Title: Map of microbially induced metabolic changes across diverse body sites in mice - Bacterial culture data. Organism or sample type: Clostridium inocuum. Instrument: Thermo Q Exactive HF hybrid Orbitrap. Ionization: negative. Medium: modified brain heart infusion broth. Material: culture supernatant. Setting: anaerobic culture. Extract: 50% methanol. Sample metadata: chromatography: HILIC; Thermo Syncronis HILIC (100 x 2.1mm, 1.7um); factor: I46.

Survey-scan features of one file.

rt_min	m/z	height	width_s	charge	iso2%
5.25	185.027	1.3e4	12	-	-
5.26	262.038	2.1e4	5	-	-
5.27	187.860	1.6e4	20	-	-
5.27	342.001	1.1e4	8	-	-
5.29	231.097	8.7e4	7	1	-
5.29	222.043	4.6e4	6	-	-
5.29	310.064	2.9e4	11	-	-
5.29	111.008	2.6e4	5	-	-
5.29	102.933	1.9e4	24	-	-
5.29	278.069	1.6e4	5	-	-
5.29	310.118	1.5e4	4	-	-
5.30	176.056	6.0e4	7	-	-
5.30	85.029	3.8e4	5	-	-
5.30	91.028	2.4e4	62	-	-
5.30	136.861	1.7e4	28	-	-
5.30	227.048	1.3e4	5	-	-
5.30	71.014	1.1e4	8	-	-
5.30	154.098	1.0e4	4	-	-
5.31	226.801	6.9e4	28	-	-
5.31	228.797	2.8e4	31	-	-
5.31	89.009	2.8e4	11	-	-
5.31	113.024	1.7e4	11	-	-
5.31	189.857	1.1e4	13	-	-
5.32	179.055	9.1e4	8	1	-
5.32	225.060	5.3e4	9	-	-
5.32	92.929	3.5e4	45	-	-
5.32	101.024	2.5e4	8	-	-
5.32	356.145	1.9e4	7	-	-
5.32	192.944	1.7e4	44	-	-
5.32	263.102	1.6e4	8	-	-
5.32	269.086	1.6e4	9	-	-
5.32	183.029	1.1e4	8	-	-
5.34	254.066	3.8e4	8	-	-
5.34	226.035	3.3e4	7	-	-
5.34	215.032	2.2e4	10	-	-
5.34	143.034	1.1e4	9	-	-
5.35	164.057	4.8e4	4	-	-
5.35	146.982	2.8e4	49	-	-
5.35	136.894	1.9e4	46	-	-
5.36	190.949	5.2e4	44	-	-
5.36	356.254	4.2e4	4	1	-
5.36	374.129	3.9e4	45	-	-
5.36	104.928	1.2e4	57	-	-
5.37	625.300	4.0e4	5	1	-
5.37	264.071	1.1e4	9	-	-
5.37	277.082	1.1e4	5	-	-
5.39	102.933	2.2e4	36	-	-
5.39	135.026	2.0e4	8	-	-
5.39	227.066	1.3e4	6	-	-
5.40	273.108	9.6e4	5	1	-
5.40	157.013	1.3e4	7	-	-
5.41	217.082	2.3e4	6	-	-
5.41	89.009	2.3e4	12	-	-
5.41	372.155	1.5e4	5	-	-
5.41	239.139	1.4e4	5	-	-
5.41	110.035	1.3e4	60	-	-
5.42	331.107	8.3e4	29	-	-
5.42	196.072	6.8e4	5	1	6
5.42	284.098	3.0e4	70	1	-
5.42	291.097	2.4e4	5	-	-
5.42	282.069	2.2e4	5	-	-
5.42	250.059	2.2e4	6	-	-
5.42	304.114	1.8e4	5	-	-
5.42	260.087	1.6e4	5	-	-
5.42	299.098	1.4e4	5	-	-
5.42	568.260	1.1e4	7	-	-
5.44	225.087	4.0e4	32	-	-
5.44	463.179	1.2e4	5	-	-
5.44	444.160	1.1e4	8	-	-
5.45	148.918	7.7e4	55	-	-
5.45	345.092	6.9e4	8	1	-
5.45	171.040	5.8e4	6	-	-
5.45	269.038	3.5e4	5	-	-
5.45	118.050	2.6e4	6	-	-
5.45	161.056	2.6e4	6	-	-
5.45	560.234	1.8e4	4	-	-
5.45	505.192	1.6e4	8	1	-
5.45	165.891	1.3e4	20	-	-
5.46	164.835	3.1e4	11	-	-
5.46	629.265	1.9e4	4	-	-
5.46	206.788	1.7e4	5	-	-
5.47	140.985	2.5e4	70	-	-
5.47	344.145	2.0e4	5	-	-
5.47	262.910	1.2e4	9	-	-
5.49	224.762	1.0e5	4	-	-
5.49	268.752	9.1e4	6	-	-
5.49	199.071	8.1e4	5	1	-
5.49	220.766	5.3e4	5	-	-
5.49	183.847	4.9e4	11	-	-
5.49	204.790	4.3e4	5	-	-
5.49	180.813	3.9e4	7	-	-
5.49	272.748	3.7e4	7	-	-
5.49	208.786	2.3e4	5	-	-
5.49	89.008	2.2e4	18	-	-
5.49	226.760	1.9e4	5	-	-
5.49	148.903	1.4e4	7	-	-
5.49	296.037	1.3e4	7	-	-
5.49	146.906	1.3e4	6	-	-
5.49	171.029	1.2e4	6	-	-
5.49	250.738	1.1e4	3	-	-
5.50	176.816	1.1e5	8	-	-
5.50	305.080	6.0e4	5	1	-
5.50	328.150	2.9e4	6	1	-
5.51	265.043	6.6e4	5	1	-
5.51	185.844	3.3e4	11	-	-
5.51	180.812	3.3e4	9	-	-
5.51	290.102	2.0e4	8	-	-
5.51	208.027	1.9e4	5	-	-
5.51	182.810	1.4e4	7	-	-
5.51	385.012	1.3e4	5	-	-
5.51	387.010	1.2e4	5	-	-
5.51	528.167	1.1e4	5	-	-
5.53	194.923	7.6e4	60	-	-
5.53	341.063	3.2e4	6	-	-
5.53	287.123	1.9e4	7	-	-
5.53	185.949	1.8e4	7	-	-
5.53	395.118	1.4e4	7	-	-
5.53	368.082	1.3e4	5	-	-
5.53	305.086	1.3e4	5	-	-
5.53	343.060	1.1e4	5	-	-
5.54	222.043	7.6e4	5	1	-
5.54	390.102	3.6e4	6	1	-
5.54	139.984	2.4e4	4	-	-
5.54	419.079	1.9e4	5	-	-
5.54	416.166	1.4e4	4	-	-
5.55	184.108	4.7e4	5	-	-
5.55	270.145	1.9e4	8	-	-
5.55	230.113	1.1e4	5	-	-
5.56	324.080	2.6e4	5	-	-
5.56	526.232	1.8e4	6	1	-
5.56	388.171	1.7e4	5	-	-
5.56	566.281	1.4e4	5	-	-
5.56	269.124	1.2e4	4	-	-
5.58	196.072	8.0e4	6	1	-
5.58	174.040	8.0e4	7	1	-
5.58	282.069	3.5e4	6	-	-
5.58	304.114	2.2e4	6	-	-
5.58	299.098	2.1e4	5	-	-
5.58	311.157	2.0e4	5	-	-
5.58	125.035	1.2e4	5	-	-
5.59	90.933	8.3e4	55	-	-
5.59	194.996	3.0e4	4	-	-
5.59	250.059	2.9e4	5	-	-
5.59	260.087	1.8e4	5	-	-
5.59	113.035	1.2e4	5	-	-
5.59	432.028	1.2e4	39	-	-
5.60	111.020	1.5e4	108	-	-
5.61	375.139	1.3e4	20	-	-
5.61	288.119	1.0e4	5	-	-
5.63	166.054	5.8e4	71	-	-
5.63	332.099	5.7e4	60	-	-
5.63	185.949	1.7e4	4	-	-
5.64	331.107	1.0e5	39	-	-
5.64	128.932	9.3e4	5	-	-
5.64	331.103	4.9e4	42	-	-
5.64	259.092	3.4e4	5	1	15
5.64	260.915	3.3e4	69	-	-
5.64	82.946	1.9e4	3	-	-
5.64	159.866	1.2e4	18	-	-
5.64	130.929	1.2e4	4	-	-
5.64	388.062	1.1e4	33	-	-
5.65	190.017	7.6e4	7	1	-
5.65	227.077	4.1e4	5	1	-
5.65	291.097	3.4e4	7	1	-
5.66	112.040	2.0e4	6	-	-
5.68	188.056	4.6e4	6	-	-
5.68	227.049	3.5e4	5	-	-
5.68	157.870	3.4e4	20	1	-
5.68	226.799	2.8e4	49	-	-
5.68	263.139	1.6e4	4	-	-
5.69	263.102	2.5e4	5	-	-
5.69	327.092	1.3e4	16	-	-
5.69	216.050	1.1e4	5	-	-
5.70	425.239	3.1e4	5	1	-
5.70	257.113	2.0e4	6	-	-
5.70	316.113	1.3e4	6	-	-
5.70	273.144	1.1e4	7	-	-
5.71	320.074	5.3e4	58	1	35
5.71	173.056	4.7e4	8	-	-
5.71	89.008	2.0e4	12	-	-
5.71	159.868	1.8e4	17	-	-
5.71	124.001	1.5e4	32	-	-
5.71	332.107	1.2e4	60	-	-
5.71	144.030	1.1e4	8	-	-
5.73	217.047	4.6e4	15	-	-
5.73	275.069	1.1e4	5	-	-
5.73	308.983	1.1e4	8	-	-
5.73	302.134	1.1e4	8	-	-
5.74	266.087	1.0e5	11	1	-
5.74	180.876	7.5e4	17	1	41
5.74	227.076	3.8e4	11	-	-
5.74	98.972	3.3e4	46	-	-
5.74	234.938	1.6e4	15	-	-
5.74	219.044	1.4e4	14	-	-
5.75	269.086	3.6e4	15	-	-
5.75	271.102	3.5e4	9	-	-
5.75	112.051	3.0e4	5	-	-
5.75	185.949	1.7e4	9	-	-
5.75	179.879	1.1e4	14	-	-
5.77	372.114	3.8e4	15	-	-
5.77	328.150	3.1e4	6	-	-
5.77	204.050	2.4e4	6	-	-
5.77	144.967	2.2e4	17	-	-
5.78	113.035	4.4e4	5	-	-
5.78	152.057	1.8e4	9	-	-
5.78	225.012	1.3e4	7	-	-
5.78	159.040	1.1e4	11	-	-
5.80	314.171	8.3e4	4	1	-
5.80	459.317	6.0e4	4	1	-
5.80	329.079	3.7e4	4	-	-
5.80	374.207	3.6e4	26	1	-
5.80	265.131	3.6e4	4	-	-
5.80	261.108	3.0e4	5	-	-
5.80	162.067	2.9e4	41	-	-
5.80	411.233	2.8e4	4	-	-
5.80	339.152	2.4e4	4	-	-
5.80	365.129	2.3e4	5	-	-
5.80	287.113	2.3e4	5	-	-
5.80	331.079	2.1e4	4	-	-
5.80	336.153	2.0e4	4	-	-
5.80	514.260	2.0e4	4	-	-
5.80	313.116	1.9e4	4	-	-
5.80	230.152	1.9e4	4	-	-
5.80	341.168	1.8e4	5	-	-
5.80	295.140	1.7e4	4	-	-
5.80	267.128	1.3e4	4	-	-
5.80	344.057	1.2e4	4	-	-
5.80	176.001	1.1e4	8	-	-
5.82	136.861	1.9e4	36	-	-
5.82	198.076	1.4e4	5	-	-
5.82	269.149	1.3e4	5	-	-
5.82	260.040	1.1e4	4	-	-
5.83	425.239	6.5e4	5	1	-
5.84	438.111	6.0e4	7	1	-
5.84	158.045	1.5e4	6	-	-
5.84	138.019	1.2e4	92	-	-
5.85	133.015	6.8e4	3	-	-
5.85	217.082	4.8e4	6	-	-
5.85	328.186	3.4e4	5	-	-
5.85	297.971	1.3e4	5	-	-
5.85	234.002	1.3e4	5	-	-
5.85	137.986	1.1e4	8	-	-
5.87	151.038	3.9e4	5	-	-
5.87	286.016	3.8e4	5	-	-
5.87	189.051	3.7e4	5	-	-
5.87	295.971	3.6e4	5	-	-
5.87	196.047	3.2e4	5	-	-
5.87	227.077	2.9e4	5	-	-
5.87	145.941	2.1e4	33	-	-
5.87	197.006	1.8e4	19	-	-
5.87	363.958	1.6e4	5	-	-
5.87	186.018	1.6e4	5	-	-
5.87	249.966	1.3e4	5	-	-
5.88	187.072	1.9e4	7	-	-
5.88	101.980	1.8e4	30	-	-
5.88	376.222	1.5e4	5	-	-
5.89	257.113	8.5e4	6	1	-
5.89	261.126	2.9e4	5	-	-
5.89	316.165	1.5e4	4	-	-
5.90	429.161	1.6e4	6	-	-
5.92	134.865	9.9e4	36	-	-
5.92	136.862	6.6e4	35	-	-
5.92	232.938	6.1e4	20	-	-
5.92	229.118	4.3e4	6	-	-
5.92	127.001	3.0e4	15	-	-
5.93	199.021	3.5e4	26	-	-
5.93	163.060	3.1e4	115	-	-
5.93	178.920	1.8e4	20	-	-
5.93	94.995	1.5e4	5	-	-
5.93	171.986	1.3e4	17	-	-
5.93	89.009	1.3e4	17	-	-
5.94	235.925	6.0e4	76	-	-
5.94	612.286	3.6e4	4	1	-
5.94	189.931	3.2e4	32	-	-
5.94	185.949	2.6e4	18	1	-
5.94	256.935	2.2e4	18	-	-
5.94	338.857	1.6e4	56	-	-
5.94	170.870	1.3e4	20	-	-
5.94	138.906	1.2e4	21	-	-
5.94	92.920	1.1e4	20	-	-
5.95	215.066	3.1e4	6	-	-
5.95	228.798	2.7e4	41	-	-
5.95	182.896	2.3e4	22	-	-
5.97	295.140	8.9e4	5	1	-
5.97	471.259	8.2e4	5	1	-
5.97	334.150	5.8e4	5	1	-
5.97	337.150	3.6e4	5	-	-
5.97	339.166	3.5e4	6	1	-
5.97	144.959	2.7e4	26	-	-
5.97	285.111	1.7e4	6	-	-
5.97	342.129	1.7e4	5	-	-
5.97	269.130	1.1e4	3	-	-
5.98	262.092	2.0e4	5	-	-
5.98	243.097	1.4e4	6	-	-
5.98	300.925	1.3e4	20	-	-
5.99	129.019	6.4e4	6	-	-
5.99	228.062	5.3e4	5	-	-
5.99	516.181	4.5e4	5	1	-
5.99	136.909	3.9e4	20	-	-
5.99	173.008	3.8e4	5	-	-
5.99	430.028	3.5e4	24	1	-
5.99	85.029	2.3e4	5	-	-
5.99	194.990	1.4e4	6	-	-
5.99	498.015	1.2e4	21	-	-
6.00	180.899	7.6e4	23	-	-
6.00	225.060	3.9e4	8	-	-
6.00	669.395	3.1e4	6	1	-
6.00	186.113	1.6e4	11	-	-
6.00	296.064	1.2e4	27	-	-
6.03	465.158	3.9e4	5	1	-
6.04	277.154	6.5e4	5	1	-
6.04	147.938	2.4e4	24	-	-
6.04	104.035	2.0e4	5	-	-
6.04	174.001	1.8e4	17	-	-
6.04	112.963	1.4e4	31	-	-
6.04	147.040	1.1e4	5	-	-
6.06	336.857	4.8e4	18	-	-
6.06	129.016	4.3e4	14	-	-
6.06	147.941	2.2e4	24	-	-
6.06	240.910	1.9e4	29	-	-
6.06	259.056	1.4e4	8	-	-
6.06	387.285	1.1e4	4	-	-
6.07	453.233	8.9e4	8	1	-
6.07	201.037	4.2e4	11	-	-
6.07	259.129	1.3e4	16	-	-
6.07	100.953	1.2e4	22	-	-
6.08	314.207	5.8e4	5	-	-
6.08	475.179	4.5e4	5	1	-
6.08	360.195	2.8e4	5	-	-
6.08	206.996	1.8e4	5	-	-
6.08	491.153	1.5e4	5	-	-
6.08	209.066	1.1e4	70	-	-
6.09	253.082	2.0e4	15	-	-
6.11	311.100	3.5e4	5	1	-
6.11	327.063	2.6e4	5	-	-
6.11	98.906	1.3e4	19	-	-
6.11	396.212	1.3e4	4	-	-
6.11	339.152	1.2e4	5	-	-
6.12	340.222	9.4e4	14	1	-
6.12	144.943	7.1e4	25	-	-
6.12	169.069	5.0e4	16	-	-
6.12	306.093	2.3e4	22	-	-
6.12	299.097	1.9e4	6	-	-
6.12	379.087	1.2e4	4	-	-
6.13	188.932	1.0e5	30	-	-
6.13	503.285	8.8e4	6	1	-
6.13	414.064	3.2e4	17	1	-
6.13	302.150	2.0e4	4	-	-
6.14	150.055	3.6e4	14	-	-
6.14	172.985	2.2e4	14	-	-
6.14	113.008	2.1e4	15	-	-
6.14	118.930	1.2e4	15	-	-
6.14	571.272	1.0e4	6	-	-
6.16	229.045	4.3e4	6	-	-
6.16	293.149	3.0e4	4	-	-
6.16	426.836	1.5e4	12	-	-
6.16	258.097	1.5e4	13	-	-
6.16	404.844	1.1e4	22	-	-
6.17	191.931	5.3e4	25	-	-
6.17	242.077	3.0e4	4	-	-
6.17	274.888	2.2e4	14	-	-
6.17	408.210	1.3e4	15	-	-
6.17	295.111	1.2e4	4	-	-
6.18	191.928	3.5e4	32	-	-
6.18	247.111	3.3e4	4	-	-
6.18	352.161	2.3e4	4	-	-
6.18	299.100	1.2e4	5	-	-
6.18	391.172	1.2e4	3	-	-
6.18	396.187	1.2e4	4	-	-
6.18	384.212	1.1e4	4	-	-
6.18	472.831	1.1e4	22	-	-
6.19	283.126	1.0e5	4	1	-
6.19	151.996	2.9e4	33	-	-
6.19	351.113	2.3e4	5	-	-
6.20	113.007	7.7e4	4	-	-
6.20	112.963	5.5e4	6	-	-
6.20	395.892	1.3e4	4	-	-
6.22	273.071	2.9e4	6	-	-
6.23	84.990	9.2e4	21	-	-
6.23	342.875	5.9e4	34	-	-
6.23	329.114	5.1e4	4	-	-
6.23	123.911	2.9e4	10	-	-
6.23	363.113	2.8e4	5	1	-
6.23	256.919	2.3e4	32	-	-
6.23	192.932	1.8e4	29	-	-
6.23	308.959	1.4e4	31	-	-
6.23	397.101	1.4e4	4	-	-
6.23	431.100	1.1e4	6	-	-
6.24	283.119	4.2e4	3	1	-
6.24	267.091	2.0e4	5	-	-
6.24	222.982	1.3e4	18	-	-
6.24	702.309	1.1e4	11	-	-
6.25	112.995	1.8e4	6	-	-
6.26	293.149	5.0e4	4	1	-
6.26	358.179	3.5e4	21	-	-
6.26	129.975	3.5e4	32	-	-
6.26	182.873	3.3e4	39	-	-
6.26	634.322	3.2e4	7	1	-
6.26	299.918	2.9e4	47	-	-
6.26	249.804	1.8e4	29	-	-
